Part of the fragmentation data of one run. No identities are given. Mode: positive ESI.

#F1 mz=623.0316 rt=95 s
623.0331: 100
540.0012: 88
558.0213: 29
458.0001: 27
368.6513: 26
541.0435: 26
246.9726: 26
136.9687: 25
142.0658: 25
341.0292: 25

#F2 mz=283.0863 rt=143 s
136.0603: 100
129.1054: 14
119.0343: 12
137.0625: 11
125.0677: 8
110.0712: 8
253.0986: 8
180.9858: 7
188.0653: 7
268.0463: 7

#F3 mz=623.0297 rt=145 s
623.0311: 100
112.0451: 37
136.0638: 30
490.7911: 28
557.9876: 28
540.0013: 25
185.0923: 25
417.7434: 24
137.0642: 23
426.9222: 23

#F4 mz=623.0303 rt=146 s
623.0351: 100
136.0635: 49
152.0638: 38
216.0777: 37
393.9828: 34
377.1883: 27
473.1571: 27
558.0303: 26
512.0704: 26
540.0096: 26

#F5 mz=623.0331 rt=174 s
623.0291: 100
126.0589: 40
536.0084: 30
539.9988: 30
263.1451: 27
621.0739: 27
478.6949: 26
529.2465: 26
204.1003: 25
423.5160: 24

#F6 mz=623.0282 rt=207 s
623.0342: 100
540.0011: 55
166.0868: 33
177.1076: 32
283.1447: 31
163.1031: 29
414.0132: 29
153.0698: 27
203.1072: 27
477.9987: 27

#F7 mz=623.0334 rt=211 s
405.2061: 100
623.0331: 88
286.1363: 49
540.0086: 48
217.1000: 38
558.0077: 30
477.9909: 29
388.1969: 27
189.1301: 23
258.1512: 21

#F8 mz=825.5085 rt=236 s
486.2550: 100
487.2572: 48
599.3417: 23
825.5128: 22
397.2035: 20
623.3706: 18
267.1885: 18
486.0040: 18
736.4543: 18
231.0992: 17

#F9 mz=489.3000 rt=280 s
489.3012: 100
413.2678: 52
414.2568: 46
317.9673: 36
133.0839: 33
306.1658: 33
132.0814: 30
470.2796: 29
445.8186: 29
263.0002: 27

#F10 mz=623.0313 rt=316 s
623.0317: 100
437.1943: 39
243.1234: 38
245.2325: 38
558.0950: 37
342.0627: 36
463.3713: 35
477.9944: 34
215.1417: 34
501.9193: 33

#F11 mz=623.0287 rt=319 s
623.0331: 100
164.9108: 46
437.1953: 41
558.0486: 34
621.1432: 30
155.0117: 29
325.1995: 28
331.9489: 26
363.2747: 26
393.9750: 26

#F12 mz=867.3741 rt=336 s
453.1678: 100
454.1703: 26
455.1708: 11
456.1742: 4

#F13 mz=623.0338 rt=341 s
623.0300: 100
540.0115: 63
337.1071: 46
455.9951: 42
327.1852: 38
540.9953: 35
485.0573: 34
164.9224: 32
207.0474: 32
321.1761: 32

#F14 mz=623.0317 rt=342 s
623.0280: 100
283.0133: 91
540.0093: 90
479.0208: 48
366.1442: 43
441.1296: 43
246.0051: 42
339.3037: 42
352.8483: 40
203.0564: 39

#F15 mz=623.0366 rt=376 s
623.0405: 100
562.2419: 81
155.0191: 57
300.2884: 44
579.1401: 44
279.1612: 42
357.2307: 41
621.3316: 41
345.2394: 40
459.2051: 40

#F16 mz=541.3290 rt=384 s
485.2672: 100
339.2872: 22
104.1080: 19
486.2653: 17
505.3305: 15
541.3325: 14
242.2828: 14
140.0663: 12
321.2614: 12
112.0538: 12

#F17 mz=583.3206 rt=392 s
242.2853: 100
155.0115: 55
271.2222: 19
160.9830: 14
127.1122: 14
207.1787: 14
109.0982: 13
258.3114: 13
267.2631: 13
341.3040: 13

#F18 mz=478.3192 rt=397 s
478.3148: 100
341.3024: 64
310.3092: 29
292.8833: 18
370.9135: 15
139.1429: 15
327.1732: 14
171.1326: 14
251.9703: 14
421.3089: 13

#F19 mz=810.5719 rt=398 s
184.0718: 100
133.0825: 34
211.1313: 17
179.9816: 13
509.3210: 13
366.1442: 12
140.0708: 12
175.0910: 12
299.1799: 12
450.2736: 11

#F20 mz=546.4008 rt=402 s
487.2796: 100
184.0734: 76
165.0895: 56
270.3141: 47
133.0883: 42
104.1047: 33
291.2318: 24
146.9835: 22
488.2835: 22
119.0845: 22

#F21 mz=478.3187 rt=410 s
478.3185: 100
210.0911: 21
341.3060: 19
308.3181: 15
322.0519: 10
267.1775: 10
285.2767: 10
207.1039: 9
104.1111: 9
133.0868: 9

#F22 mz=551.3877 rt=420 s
184.0732: 100
185.0816: 19
339.2083: 12
258.1098: 11
257.0984: 9
280.2723: 9
69.0483: 9
251.1540: 9
323.2698: 9
331.1947: 9

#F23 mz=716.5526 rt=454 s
184.0728: 100
177.1101: 36
133.0874: 25
577.5291: 22
178.1161: 21
578.5209: 19
117.0922: 18
575.4995: 18
197.2292: 17
198.0545: 14

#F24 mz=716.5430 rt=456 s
184.0739: 100
578.5211: 20
166.0890: 14
232.1179: 14
313.2823: 13
577.5206: 13
478.3292: 13
135.0077: 11
148.1764: 11
327.1809: 11

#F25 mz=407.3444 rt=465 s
407.3423: 100
124.9999: 23
264.2740: 20
353.1850: 14
207.1303: 14
405.1802: 14
315.2440: 13
347.1903: 13
138.1322: 12
338.3888: 12

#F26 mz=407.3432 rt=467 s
407.3444: 100
152.1812: 9
145.1292: 9
216.9682: 8
184.0673: 8
291.7660: 8
69.9217: 7
264.3203: 7
313.2072: 7
124.0903: 7

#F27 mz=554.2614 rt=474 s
554.2656: 100
419.1856: 47
356.0601: 39
411.0997: 33
226.0443: 31
478.3278: 31
155.1828: 29
124.9923: 28
97.0769: 28
104.1054: 27

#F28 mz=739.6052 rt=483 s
381.2978: 100
184.0735: 60
382.3027: 25
185.0763: 8
186.0751: 7

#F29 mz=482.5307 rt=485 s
482.5301: 100
199.0561: 35
254.2811: 32
282.3069: 27
341.2988: 26
305.1055: 17
196.1176: 15
124.0803: 14
331.3180: 14
155.0123: 14

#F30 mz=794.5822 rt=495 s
184.0728: 100
185.0752: 21
186.0770: 20
651.5396: 18
204.0885: 14
653.5504: 13
537.5277: 11
651.5076: 10
606.5562: 10
365.3392: 9

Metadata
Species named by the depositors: Pseudomonas aeruginosa group
MS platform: maXis
Material: sputum culture in artificial CF medium
Health: cystic fibrosis
Setting: pH 5
Data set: WinCF pH Experiments
Keywords: cystic fibrosis
